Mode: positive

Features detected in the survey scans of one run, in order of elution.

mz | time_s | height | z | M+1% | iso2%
733.091 | 298 | 4.1e1 | - | - | -
363.071 | 298 | 6.7e1 | - | - | -
649.128 | 298 | 3.6e1 | - | - | -
176.072 | 299 | 1.4e2 | - | - | -
154.991 | 300 | 4.9e1 | - | - | -
176.113 | 302 | 8.2e1 | - | - | -
341.137 | 303 | 5.5e1 | - | - | -
182.192 | 304 | 1.2e2 | 1 | 18 | -
128.954 | 306 | 8.5e1 | - | - | -
191.144 | 307 | 1.2e2 | - | - | -
209.159 | 307 | 6.3e1 | - | - | -
102.015 | 307 | 5.7e1 | - | - | -
191.147 | 307 | 1.2e2 | - | - | -
133.103 | 307 | 8.4e1 | 1 | 15 | -
424.111 | 307 | 4.3e1 | - | - | -
111.984 | 308 | 4.1e1 | - | - | -
186.960 | 309 | 8.6e1 | - | - | -
154.991 | 310 | 4.6e1 | - | - | -
143.043 | 310 | 3.4e1 | - | - | -
237.114 | 310 | 6.7e1 | - | - | -
437.057 | 312 | 9.9e1 | - | - | -
384.145 | 312 | 9.3e1 | - | - | -
238.098 | 312 | 6.5e1 | - | - | -
188.111 | 312 | 5.6e1 | - | - | -
124.116 | 312 | 4.1e1 | - | - | -
222.100 | 312 | 1.5e2 | 1 | 17 | -
102.016 | 314 | 5.5e1 | - | - | -
158.005 | 318 | 1.1e2 | - | - | -
154.990 | 318 | 5.8e1 | - | - | -
747.312 | 319 | 5.0e1 | 1 | 51 | -
237.112 | 319 | 9.7e1 | - | - | -
335.061 | 319 | 3.4e1 | - | - | -
839.315 | 321 | 6.8e1 | 1 | 55 | -
502.164 | 324 | 4.2e1 | - | - | -
592.172 | 325 | 1.4e2 | 1 | 56 | -
610.196 | 325 | 5.3e1 | 1 | 29 | -
1202.362 | 325 | 1.1e2 | 1 | 54 | -
207.068 | 325 | 8.9e1 | 1 | 18 | -
615.154 | 325 | 4.5e1 | - | - | -
692.089 | 325 | 4.0e1 | - | - | -
624.218 | 326 | 4.7e1 | - | - | -
128.953 | 328 | 8.6e1 | - | - | -
102.015 | 328 | 5.3e1 | - | - | -
143.043 | 328 | 3.4e1 | - | - | -
112.018 | 330 | 3.4e1 | - | - | -
610.204 | 331 | 3.6e1 | - | - | -
154.996 | 336 | 3.5e1 | - | - | -
154.993 | 337 | 4.7e1 | - | - | -
158.005 | 338 | 1.2e2 | - | - | -
186.959 | 340 | 9.0e1 | - | - | -
154.991 | 340 | 5.2e1 | - | - | -
575.166 | 343 | 6.7e1 | 1 | 34 | -
665.273 | 343 | 4.8e1 | - | - | -
207.159 | 343 | 4.3e1 | - | - | -
141.962 | 344 | 9.4e1 | - | - | -
207.068 | 344 | 8.4e1 | - | - | -
592.169 | 344 | 8.1e1 | - | - | -
603.266 | 345 | 5.0e1 | - | - | -
646.085 | 345 | 3.6e1 | - | - | -
809.310 | 345 | 8.7e1 | 1 | 48 | 21
617.136 | 345 | 3.8e1 | - | - | -
593.180 | 345 | 3.4e1 | - | - | -
111.983 | 346 | 3.5e1 | - | - | -
309.227 | 346 | 4.6e1 | - | - | -
112.017 | 348 | 4.2e1 | - | - | -
154.989 | 350 | 5.5e1 | - | - | -
102.016 | 354 | 5.6e1 | - | - | -
398.162 | 354 | 1.4e2 | - | - | -
451.074 | 354 | 1.2e2 | 1 | 33 | -
414.158 | 354 | 7.6e1 | - | - | -
169.982 | 354 | 3.7e1 | - | - | -
202.129 | 355 | 7.8e1 | 1 | 19 | -
252.112 | 355 | 7.8e1 | - | - | -
138.128 | 355 | 4.7e1 | - | - | -
422.121 | 355 | 4.6e1 | - | - | -
534.037 | 355 | 4.2e1 | - | - | -
252.108 | 356 | 9.1e1 | - | - | -
112.019 | 356 | 4.4e1 | - | - | -
635.253 | 357 | 5.5e1 | - | - | -
182.973 | 359 | 3.9e1 | - | - | -
325.105 | 360 | 5.5e1 | - | - | -
159.967 | 360 | 3.5e1 | - | - | -
325.109 | 360 | 5.9e1 | - | - | -
154.991 | 362 | 5.7e1 | - | - | -
111.984 | 364 | 4.2e1 | - | - | -
130.969 | 368 | 1.3e2 | - | - | -
575.166 | 370 | 8.4e1 | - | - | -
102.018 | 371 | 6.2e1 | - | - | -
102.014 | 372 | 5.4e1 | - | - | -
154.993 | 377 | 5.0e1 | - | - | -
575.174 | 378 | 5.5e1 | - | - | -
111.985 | 378 | 4.4e1 | - | - | -
543.199 | 379 | 5.7e1 | 1 | 30 | -
182.980 | 379 | 3.6e1 | - | - | -
342.264 | 383 | 3.4e1 | - | - | -
182.978 | 388 | 4.3e1 | - | - | -
154.990 | 397 | 4.6e1 | - | - | -
111.985 | 397 | 4.3e1 | - | - | -
159.971 | 397 | 3.5e1 | - | - | -
158.005 | 400 | 1.1e2 | - | - | -
